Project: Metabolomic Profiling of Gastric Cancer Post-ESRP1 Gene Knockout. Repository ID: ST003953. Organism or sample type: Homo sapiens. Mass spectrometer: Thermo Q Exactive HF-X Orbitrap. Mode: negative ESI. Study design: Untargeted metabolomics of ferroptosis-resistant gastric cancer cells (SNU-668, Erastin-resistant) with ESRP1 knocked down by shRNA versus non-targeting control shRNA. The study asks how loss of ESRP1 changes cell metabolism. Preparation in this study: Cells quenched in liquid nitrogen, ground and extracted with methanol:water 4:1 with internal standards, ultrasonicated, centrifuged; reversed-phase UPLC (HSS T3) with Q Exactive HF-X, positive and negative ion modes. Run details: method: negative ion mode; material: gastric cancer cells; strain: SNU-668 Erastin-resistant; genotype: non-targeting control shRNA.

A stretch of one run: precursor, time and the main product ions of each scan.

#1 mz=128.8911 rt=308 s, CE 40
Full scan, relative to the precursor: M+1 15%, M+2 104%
128.8912 100
102.9875 2
61.9870 1
80.0703 1

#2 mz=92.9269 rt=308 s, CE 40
92.9270 100
81.0646 4
54.7484 4
53.8905 4

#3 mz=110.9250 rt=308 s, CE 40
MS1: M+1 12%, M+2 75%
110.9248 100
80.0671 6

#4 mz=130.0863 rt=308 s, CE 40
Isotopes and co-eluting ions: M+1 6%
130.0864 100
102.9883 39
85.0643 9

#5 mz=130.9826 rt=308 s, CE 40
102.9873 100
115.9197 27

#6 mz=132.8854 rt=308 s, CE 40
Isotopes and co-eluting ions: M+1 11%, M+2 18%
132.8852 100
92.0240 4
115.9195 2
99.9244 2
107.9994 2

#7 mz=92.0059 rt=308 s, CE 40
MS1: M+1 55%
68.8500 100

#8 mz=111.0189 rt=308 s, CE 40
111.0196 100
80.1507 21

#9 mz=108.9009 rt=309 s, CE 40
97.4911 100
108.8993 96

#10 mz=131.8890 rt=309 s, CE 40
131.8888 100
115.9199 11
104.9861 10
103.9887 7
102.0293 7

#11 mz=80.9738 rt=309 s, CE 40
57.0608 100

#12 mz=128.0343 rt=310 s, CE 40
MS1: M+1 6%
128.0340 100
60.0696 16
126.5159 15
126.3816 14
67.3774 14

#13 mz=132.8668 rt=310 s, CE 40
132.8660 100
92.0243 14
80.0048 8
80.0666 7
99.9249 6
68.0630 6

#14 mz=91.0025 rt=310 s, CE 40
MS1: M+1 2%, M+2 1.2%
91.0271 100

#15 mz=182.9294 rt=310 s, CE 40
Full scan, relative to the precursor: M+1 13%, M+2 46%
61.9872 100
182.9293 52
146.9691 1

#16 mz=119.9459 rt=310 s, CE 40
61.9873 100
92.9589 58
76.9641 7
94.0291 5

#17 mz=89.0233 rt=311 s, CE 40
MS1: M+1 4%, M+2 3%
89.0233 100
71.0129 3
87.0077 3

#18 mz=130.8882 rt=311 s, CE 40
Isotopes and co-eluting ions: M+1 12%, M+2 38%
130.8882 100
102.9875 3

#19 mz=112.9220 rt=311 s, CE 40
112.9221 100
102.9874 13
63.5492 9

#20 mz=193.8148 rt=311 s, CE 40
160.8413 100
158.8460 10
61.9872 4
193.8149 4
164.9632 1

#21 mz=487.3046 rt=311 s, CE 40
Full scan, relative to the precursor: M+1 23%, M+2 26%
99.0091 100

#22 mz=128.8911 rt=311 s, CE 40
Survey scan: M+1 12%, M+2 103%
128.8912 100
102.9875 2
115.9711 1

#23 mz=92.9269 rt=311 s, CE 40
92.9270 100
78.3188 4
67.0285 4
66.2011 4

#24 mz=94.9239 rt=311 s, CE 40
94.9238 100
78.9580 95
79.9565 9
80.0797 7

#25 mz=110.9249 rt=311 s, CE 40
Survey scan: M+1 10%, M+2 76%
110.9249 100
68.9952 7
80.0662 6
80.0954 5
79.9435 5

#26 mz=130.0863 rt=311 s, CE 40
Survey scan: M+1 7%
130.0862 100
102.9880 38

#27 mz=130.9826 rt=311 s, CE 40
102.9875 100
115.9200 28
80.0652 26
86.9920 24

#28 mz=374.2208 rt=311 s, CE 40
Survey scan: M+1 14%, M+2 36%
303.0909 100
112.6265 59
99.9488 49
70.4941 45

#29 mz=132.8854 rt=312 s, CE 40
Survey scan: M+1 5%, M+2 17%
132.8861 100
115.9196 3
92.0247 3
99.9242 2

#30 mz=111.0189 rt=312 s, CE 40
111.0186 100
68.9952 14

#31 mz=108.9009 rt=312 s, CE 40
57.8090 100
87.1815 98
85.2996 96

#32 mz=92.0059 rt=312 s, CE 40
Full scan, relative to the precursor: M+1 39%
80.1468 100
56.0900 73
56.8477 69

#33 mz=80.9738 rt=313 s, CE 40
80.9158 100
80.0638 2

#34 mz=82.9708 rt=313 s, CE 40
81.0516 100
55.9128 97
61.9515 96
80.0088 88
71.0439 81

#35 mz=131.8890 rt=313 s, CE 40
131.8890 100
115.9197 10
80.0663 6
112.0789 6

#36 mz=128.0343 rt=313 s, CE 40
128.0345 100
86.3760 17
54.5694 16
80.1418 15
114.9900 14
82.2573 12

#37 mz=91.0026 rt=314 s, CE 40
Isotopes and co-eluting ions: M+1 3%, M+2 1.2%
66.6438 100
82.1042 91

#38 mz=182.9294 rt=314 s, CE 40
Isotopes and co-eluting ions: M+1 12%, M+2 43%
61.9873 100
182.9294 53

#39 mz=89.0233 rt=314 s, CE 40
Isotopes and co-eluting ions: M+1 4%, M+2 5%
89.0233 100
71.0127 2
87.0073 2
71.9256 1
64.9376 1

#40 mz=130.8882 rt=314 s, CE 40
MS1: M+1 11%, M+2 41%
130.8882 100
102.9872 3
115.9204 1

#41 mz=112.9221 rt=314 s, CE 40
112.9220 100
102.9880 12
85.8988 9
68.9952 9

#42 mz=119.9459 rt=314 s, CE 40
61.9872 100
92.9587 50
76.9638 12
94.0287 5
98.0661 5
119.9483 5

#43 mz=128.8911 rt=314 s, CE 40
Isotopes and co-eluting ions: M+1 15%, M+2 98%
128.8911 100
102.9874 2
61.9875 1

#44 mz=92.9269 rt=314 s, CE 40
92.9269 100

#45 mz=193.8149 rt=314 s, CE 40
160.8412 100
158.8458 10
61.9873 5
193.8150 5
160.8899 2
164.9630 2

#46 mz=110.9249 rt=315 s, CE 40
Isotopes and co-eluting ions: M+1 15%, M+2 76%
110.9250 100
68.9946 10
80.0647 6

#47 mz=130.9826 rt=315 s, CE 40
102.9874 100
115.9193 44
103.9879 26

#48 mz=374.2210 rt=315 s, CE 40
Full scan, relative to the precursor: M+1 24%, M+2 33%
374.2215 100
54.5630 34
178.1120 31
69.8457 29
55.4784 27

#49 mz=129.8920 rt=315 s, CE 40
129.8917 100
102.9872 30

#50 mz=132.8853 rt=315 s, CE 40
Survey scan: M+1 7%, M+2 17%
132.8855 100
115.9203 3
92.0240 2
99.9254 2
128.1546 2

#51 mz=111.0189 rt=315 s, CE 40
111.0195 100
68.9947 20
80.1382 18
60.3674 13

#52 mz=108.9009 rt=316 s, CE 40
108.9007 100
104.9491 77
71.0156 75

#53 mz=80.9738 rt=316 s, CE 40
76.1212 100
60.8896 95

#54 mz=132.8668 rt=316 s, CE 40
132.8659 100
92.0240 12
115.9193 8
99.9254 6
107.0349 5
100.9778 5

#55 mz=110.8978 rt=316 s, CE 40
82.0394 100
110.8989 100

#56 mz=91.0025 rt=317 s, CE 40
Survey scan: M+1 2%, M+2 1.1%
50.1458 100
64.3781 87

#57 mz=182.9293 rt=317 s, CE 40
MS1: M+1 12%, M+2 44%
61.9872 100
182.9293 53

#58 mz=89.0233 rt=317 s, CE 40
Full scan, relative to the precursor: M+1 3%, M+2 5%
89.0233 100
71.0130 2
87.0073 2

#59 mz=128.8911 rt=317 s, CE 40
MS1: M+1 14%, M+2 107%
128.8912 100
102.9882 2
61.9871 1

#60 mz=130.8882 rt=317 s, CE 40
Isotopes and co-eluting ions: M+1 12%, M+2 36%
130.8882 100
102.9874 3
115.9198 1
60.0228 1

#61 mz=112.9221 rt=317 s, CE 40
112.9218 100
102.9875 12
68.9941 8
76.8802 8
71.0353 7

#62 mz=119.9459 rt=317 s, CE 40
61.9872 100
92.9588 57
76.9642 10
94.0294 7
80.0646 5
107.0973 5

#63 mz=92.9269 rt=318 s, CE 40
92.9269 100
64.1883 4
